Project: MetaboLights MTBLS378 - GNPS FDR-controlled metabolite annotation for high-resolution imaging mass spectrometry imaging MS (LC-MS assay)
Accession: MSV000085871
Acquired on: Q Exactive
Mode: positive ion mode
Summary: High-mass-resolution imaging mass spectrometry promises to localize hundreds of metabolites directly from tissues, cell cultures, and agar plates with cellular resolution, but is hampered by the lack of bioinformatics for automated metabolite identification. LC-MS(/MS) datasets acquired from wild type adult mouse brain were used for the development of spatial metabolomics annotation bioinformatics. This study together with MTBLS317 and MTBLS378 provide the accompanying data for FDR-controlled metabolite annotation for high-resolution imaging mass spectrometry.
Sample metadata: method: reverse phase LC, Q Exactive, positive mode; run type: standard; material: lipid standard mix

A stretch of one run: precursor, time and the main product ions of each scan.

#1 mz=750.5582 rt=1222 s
706.505 / 100, 184.074 / 57, 580.365 / 5, 653.545 / 4, 723.902 / 4, 493.990 / 3, 215.015 / 3, 533.208 / 3, 88.077 / 2, 179.108 / 2
57.010 / 2, 70.923 / 2, 124.936 / 2, 55.000 / 2

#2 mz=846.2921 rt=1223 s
184.073 / 100, 239.095 / 81, 295.103 / 49, 369.122 / 37, 221.084 / 28, 299.062 / 22, 225.043 / 20, 167.056 / 12, 313.114 / 10, 355.071 / 7
149.045 / 6, 281.052 / 4

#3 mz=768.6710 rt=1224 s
184.073 / 100, 495.403 / 72, 467.373 / 48, 579.534 / 33, 551.505 / 24, 380.077 / 6, 650.284 / 6, 626.518 / 5, 85.077 / 5, 109.043 / 5
203.831 / 4

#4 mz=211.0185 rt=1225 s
211.019 / 100, 71.000 / 89, 173.004 / 64, 71.881 / 6, 92.001 / 5

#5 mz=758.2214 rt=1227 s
299.062 / 100, 184.074 / 48, 429.089 / 45, 355.069 / 35, 359.028 / 35, 503.108 / 34, 58.066 / 30, 415.037 / 27, 239.094 / 25, 281.052 / 14
167.056 / 13, 221.085 / 6, 149.045 / 6, 295.106 / 5, 723.985 / 5, 225.043 / 5, 535.400 / 3, 104.108 / 3, 539.110 / 3, 377.983 / 3
369.121 / 3, 617.852 / 3

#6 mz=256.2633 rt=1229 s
256.264 / 100, 71.069 / 23, 71.074 / 21, 239.150 / 6, 111.985 / 4, 135.028 / 4, 130.843 / 3, 72.068 / 3

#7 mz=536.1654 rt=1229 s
299.062 / 100, 415.037 / 29, 503.109 / 24, 281.052 / 14, 167.055 / 12, 359.029 / 12, 149.045 / 9, 239.095 / 8, 223.064 / 5, 221.085 / 2
184.074 / 2

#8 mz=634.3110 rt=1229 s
281.142 / 100, 411.169 / 57, 337.150 / 40, 71.041 / 38, 239.094 / 32, 355.162 / 21, 225.043 / 19, 299.062 / 19, 184.073 / 18, 209.104 / 17
263.132 / 17, 91.058 / 14, 397.118 / 14, 485.186 / 13, 221.086 / 11, 133.104 / 11, 167.056 / 10, 341.108 / 5, 267.091 / 5, 355.072 / 5
104.108 / 4, 281.053 / 4

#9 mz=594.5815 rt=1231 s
310.310 / 100, 328.320 / 73, 327.339 / 11, 184.074 / 7, 309.326 / 3, 62.061 / 3, 357.015 / 3, 437.788 / 2, 326.657 / 2, 84.032 / 2
161.086 / 2

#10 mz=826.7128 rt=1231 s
184.073 / 100, 603.530 / 8, 724.018 / 6, 723.888 / 5, 406.187 / 5, 133.951 / 4

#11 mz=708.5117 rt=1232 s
663.454 / 100, 607.391 / 78, 551.329 / 25, 184.074 / 19, 708.511 / 7, 72.018 / 5

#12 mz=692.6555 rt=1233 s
60.045 / 100, 280.264 / 82, 184.074 / 68, 577.521 / 32, 263.238 / 27, 454.425 / 23, 308.296 / 7, 674.643 / 6, 412.417 / 5, 163.137 / 5
631.886 / 5, 351.878 / 5, 253.723 / 5, 176.054 / 4, 197.998 / 4

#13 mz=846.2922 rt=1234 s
239.095 / 100, 184.074 / 81, 295.103 / 76, 369.122 / 55, 221.084 / 38, 299.062 / 29, 225.043 / 28, 167.055 / 16, 313.114 / 15, 149.045 / 9
355.070 / 7, 281.053 / 4, 71.942 / 4, 443.140 / 3, 73.049 / 3, 91.058 / 3, 223.064 / 3, 429.092 / 3

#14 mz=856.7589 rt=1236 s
495.405 / 100, 467.374 / 96, 184.074 / 93, 579.537 / 39, 723.998 / 5, 185.077 / 5, 642.309 / 4, 724.106 / 4, 235.196 / 3, 173.001 / 3
154.098 / 3, 226.169 / 3, 63.086 / 3

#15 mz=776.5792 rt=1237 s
76.076 / 100, 184.073 / 59, 58.066 / 22, 603.535 / 11, 355.070 / 4, 723.892 / 3, 724.007 / 3, 371.099 / 3, 753.954 / 2, 299.065 / 2
336.257 / 2

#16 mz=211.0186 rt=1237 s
211.019 / 100, 173.003 / 68, 147.041 / 6, 137.997 / 5, 74.912 / 5

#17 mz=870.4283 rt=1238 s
870.429 / 100, 184.074 / 51, 70.987 / 26, 70.983 / 6, 814.365 / 4, 724.015 / 4, 861.436 / 3, 581.707 / 3, 627.021 / 3, 810.668 / 3
723.903 / 3, 296.739 / 3, 399.756 / 2, 602.332 / 2, 588.110 / 2, 449.133 / 2, 618.788 / 2, 108.979 / 2, 300.959 / 2

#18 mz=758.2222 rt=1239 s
299.062 / 100, 184.074 / 48, 429.089 / 46, 355.070 / 34, 503.107 / 28, 58.066 / 25, 415.037 / 25, 359.028 / 21, 239.096 / 20, 167.056 / 14
281.052 / 12, 225.043 / 9, 221.086 / 6, 149.045 / 5, 295.103 / 5, 723.994 / 4, 272.725 / 3, 104.970 / 3, 121.913 / 3, 80.882 / 2
80.066 / 2, 54.025 / 2

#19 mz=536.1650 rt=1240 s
299.062 / 100, 415.037 / 29, 503.107 / 22, 281.051 / 14, 167.055 / 14, 359.029 / 12, 149.045 / 7, 239.096 / 6, 223.065 / 5, 519.137 / 4

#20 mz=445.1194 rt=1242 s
70.963 / 100, 359.029 / 26, 167.057 / 10, 294.936 / 8, 91.058 / 7, 54.916 / 5

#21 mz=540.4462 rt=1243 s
327.201 / 100, 184.074 / 56, 133.086 / 54, 89.061 / 30, 177.113 / 26, 301.060 / 12, 239.150 / 8, 194.868 / 6, 447.926 / 6, 192.945 / 6
213.840 / 5, 88.023 / 5

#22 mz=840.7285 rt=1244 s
184.073 / 100, 432.485 / 5, 398.980 / 5, 281.810 / 5, 120.062 / 4, 366.338 / 4

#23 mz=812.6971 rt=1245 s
511.400 / 100, 227.128 / 61, 184.073 / 41, 607.566 / 37, 777.661 / 11, 267.269 / 5, 189.112 / 4, 341.306 / 3

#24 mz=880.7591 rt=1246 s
184.073 / 100, 295.227 / 52, 607.491 / 49, 551.504 / 35, 277.216 / 6, 709.086 / 6, 454.848 / 5, 178.150 / 5, 185.076 / 5, 97.039 / 4

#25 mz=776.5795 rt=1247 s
76.076 / 100, 184.073 / 59, 58.066 / 20, 355.071 / 9, 371.103 / 4, 603.534 / 3, 723.829 / 3, 613.900 / 3, 144.108 / 2, 308.285 / 2
148.864 / 2, 192.014 / 2

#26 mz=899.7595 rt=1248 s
282.279 / 100, 520.509 / 67, 600.475 / 46, 264.269 / 35, 502.499 / 18, 184.074 / 15, 72.881 / 3

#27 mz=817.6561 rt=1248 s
184.073 / 100, 817.650 / 51, 185.077 / 12, 249.930 / 3, 280.943 / 3, 345.282 / 2, 90.063 / 2

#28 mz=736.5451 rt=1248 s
184.074 / 100, 74.097 / 50, 719.517 / 13, 185.077 / 5, 663.453 / 3, 672.165 / 3, 519.953 / 2, 150.175 / 2

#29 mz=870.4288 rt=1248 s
870.429 / 100, 184.073 / 49, 861.418 / 9, 185.077 / 3, 720.801 / 3, 843.412 / 3, 625.849 / 3, 248.169 / 3, 774.419 / 2, 538.146 / 2
76.077 / 2, 142.068 / 2

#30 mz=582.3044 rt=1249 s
184.074 / 100, 582.312 / 30, 449.824 / 5, 489.356 / 5, 182.776 / 4, 148.035 / 4, 57.029 / 3

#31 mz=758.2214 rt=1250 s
299.062 / 100, 184.073 / 49, 58.066 / 39, 429.091 / 37, 503.107 / 31, 359.030 / 29, 355.069 / 28, 239.096 / 25, 415.037 / 23, 281.052 / 14
167.057 / 13, 295.103 / 7, 221.085 / 4, 225.043 / 4, 723.850 / 4, 650.453 / 3, 52.966 / 3

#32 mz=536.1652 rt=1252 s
299.062 / 100, 415.037 / 33, 503.108 / 26, 281.051 / 16, 167.056 / 13, 359.029 / 11, 239.094 / 8, 280.263 / 5, 519.140 / 5, 223.064 / 5
149.045 / 5, 184.074 / 3, 297.083 / 2, 221.085 / 2

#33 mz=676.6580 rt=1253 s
184.074 / 100, 60.045 / 71, 280.264 / 58, 185.078 / 24, 658.648 / 10, 298.274 / 10, 676.654 / 8, 420.418 / 6, 263.237 / 5, 273.273 / 5
299.036 / 5, 130.936 / 5, 238.825 / 4, 266.249 / 4

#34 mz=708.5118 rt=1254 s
663.454 / 100, 607.391 / 71, 184.074 / 22, 551.327 / 21, 70.954 / 12, 70.958 / 3

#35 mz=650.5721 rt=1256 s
650.568 / 100, 203.107 / 82, 184.074 / 48, 161.097 / 48, 73.099 / 26, 132.954 / 14

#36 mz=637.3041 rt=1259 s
581.244 / 100, 637.306 / 63, 71.079 / 20, 525.181 / 13, 184.074 / 5, 393.079 / 2, 383.150 / 2

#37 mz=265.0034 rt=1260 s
265.004 / 100, 256.004 / 78, 241.989 / 7, 193.924 / 4, 152.895 / 4, 68.896 / 3

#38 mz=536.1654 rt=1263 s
299.062 / 100, 415.036 / 30, 503.108 / 25, 167.056 / 13, 281.051 / 12, 359.029 / 11, 149.045 / 8, 239.096 / 6, 223.064 / 5, 297.083 / 4
519.136 / 4, 184.073 / 2, 518.492 / 2

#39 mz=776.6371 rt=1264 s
264.269 / 100, 76.076 / 88, 520.508 / 65, 184.073 / 50, 58.066 / 20, 282.280 / 13, 71.096 / 12, 71.100 / 11, 355.071 / 9, 502.500 / 9
603.532 / 8, 252.269 / 4, 371.099 / 4, 490.499 / 4, 256.266 / 2, 463.100 / 2, 496.534 / 2, 395.799 / 2

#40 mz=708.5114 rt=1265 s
663.454 / 100, 607.391 / 73, 184.073 / 23, 551.330 / 21

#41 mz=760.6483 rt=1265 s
184.073 / 100, 71.013 / 44, 60.082 / 38, 299.061 / 31, 71.009 / 9, 301.060 / 8, 300.063 / 8, 357.066 / 6, 505.104 / 6, 239.096 / 6
361.030 / 6, 355.070 / 5, 416.038 / 5, 381.228 / 4, 372.216 / 4, 277.992 / 4, 150.008 / 4, 85.940 / 4

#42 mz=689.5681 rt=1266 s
689.568 / 100, 184.073 / 45, 489.394 / 10, 185.078 / 3, 368.763 / 3, 470.361 / 3, 303.356 / 3, 255.316 / 2, 233.929 / 2, 185.806 / 2

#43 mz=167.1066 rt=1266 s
82.990 / 100, 71.430 / 39, 85.339 / 4, 56.276 / 4

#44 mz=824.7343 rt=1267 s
184.073 / 100, 723.886 / 12, 551.498 / 8, 588.817 / 7, 161.830 / 5, 68.993 / 5, 62.029 / 5

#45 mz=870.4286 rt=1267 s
870.428 / 100, 184.073 / 77, 71.042 / 40, 723.924 / 6, 733.803 / 4, 445.123 / 4, 471.203 / 4, 308.254 / 4, 169.880 / 4, 270.099 / 4
130.009 / 4, 277.726 / 3, 155.911 / 3, 269.897 / 3, 185.913 / 3, 172.205 / 3

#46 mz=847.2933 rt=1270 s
184.073 / 100, 239.095 / 23, 295.104 / 13, 185.077 / 13, 369.123 / 9, 221.085 / 9, 296.105 / 8, 299.061 / 8, 71.921 / 8, 225.043 / 7
240.097 / 4, 370.124 / 4, 71.926 / 3, 167.056 / 3, 222.086 / 3, 723.957 / 2

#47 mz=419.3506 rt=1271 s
107.050 / 100, 70.982 / 71, 149.060 / 31, 162.956 / 5, 82.042 / 5

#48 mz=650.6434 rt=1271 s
71.005 / 100, 264.269 / 59, 184.074 / 39, 632.632 / 38, 236.238 / 13, 614.622 / 11, 197.987 / 7, 178.134 / 6

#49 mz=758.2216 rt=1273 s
299.062 / 100, 429.090 / 50, 184.073 / 46, 58.066 / 44, 355.070 / 33, 415.036 / 28, 239.095 / 28, 359.029 / 27, 503.107 / 24, 281.052 / 14
221.084 / 8, 167.056 / 6, 225.043 / 6, 149.045 / 6, 502.462 / 5, 341.021 / 4, 295.104 / 4, 76.076 / 4, 611.504 / 4, 154.951 / 4
168.914 / 3

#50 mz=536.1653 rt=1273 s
299.062 / 100, 415.037 / 29, 503.108 / 23, 281.052 / 16, 167.055 / 12, 359.030 / 9, 239.096 / 8, 149.045 / 7, 223.064 / 6, 518.490 / 2
519.138 / 2, 297.084 / 2

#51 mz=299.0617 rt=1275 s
299.062 / 100, 281.052 / 16, 81.008 / 4, 191.086 / 4, 81.003 / 3

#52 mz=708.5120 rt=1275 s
663.454 / 100, 607.392 / 71, 551.329 / 19, 184.074 / 17, 71.095 / 12

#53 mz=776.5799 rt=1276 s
76.076 / 100, 184.073 / 29, 58.066 / 20, 603.534 / 8, 355.072 / 4, 723.844 / 2, 314.229 / 2, 97.975 / 2, 228.239 / 2, 99.118 / 2
448.738 / 2

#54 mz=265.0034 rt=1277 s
265.003 / 100, 256.003 / 87, 241.989 / 6, 154.959 / 4, 68.018 / 4

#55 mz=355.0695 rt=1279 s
355.070 / 100, 70.955 / 94, 285.010 / 13, 91.058 / 13, 82.029 / 6, 246.944 / 6

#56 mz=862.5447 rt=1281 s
184.073 / 100, 768.463 / 14, 746.473 / 9, 826.411 / 3, 185.077 / 2, 723.838 / 2

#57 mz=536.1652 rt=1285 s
299.062 / 100, 415.037 / 30, 503.108 / 21, 167.055 / 13, 281.051 / 12, 359.028 / 11, 149.045 / 7, 239.095 / 7, 223.065 / 5, 519.143 / 3

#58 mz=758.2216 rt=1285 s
299.062 / 100, 429.090 / 37, 184.074 / 33, 58.066 / 31, 415.038 / 31, 503.106 / 30, 355.070 / 26, 359.028 / 23, 239.096 / 17, 281.052 / 15
167.056 / 8, 225.043 / 6, 299.094 / 5, 221.085 / 4, 205.960 / 3, 73.045 / 3, 87.889 / 2

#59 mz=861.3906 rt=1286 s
184.073 / 100, 767.455 / 85, 745.478 / 43, 825.412 / 41, 723.850 / 6, 90.909 / 5, 59.917 / 4

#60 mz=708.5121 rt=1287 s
663.454 / 100, 607.391 / 77, 551.329 / 21, 184.074 / 21, 495.267 / 2

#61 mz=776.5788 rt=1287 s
76.076 / 100, 184.074 / 49, 58.066 / 24, 355.070 / 9, 723.913 / 4, 603.530 / 4, 429.089 / 3, 371.101 / 3, 438.985 / 2, 74.061 / 2
600.662 / 2

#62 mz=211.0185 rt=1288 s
211.019 / 100, 70.956 / 93, 173.003 / 63, 117.894 / 6, 187.218 / 6, 51.976 / 5

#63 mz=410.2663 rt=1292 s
155.010 / 100, 393.242 / 49, 71.025 / 37, 239.237 / 31, 71.021 / 16, 340.185 / 5, 109.101 / 4, 157.880 / 4, 196.004 / 4, 53.893 / 3
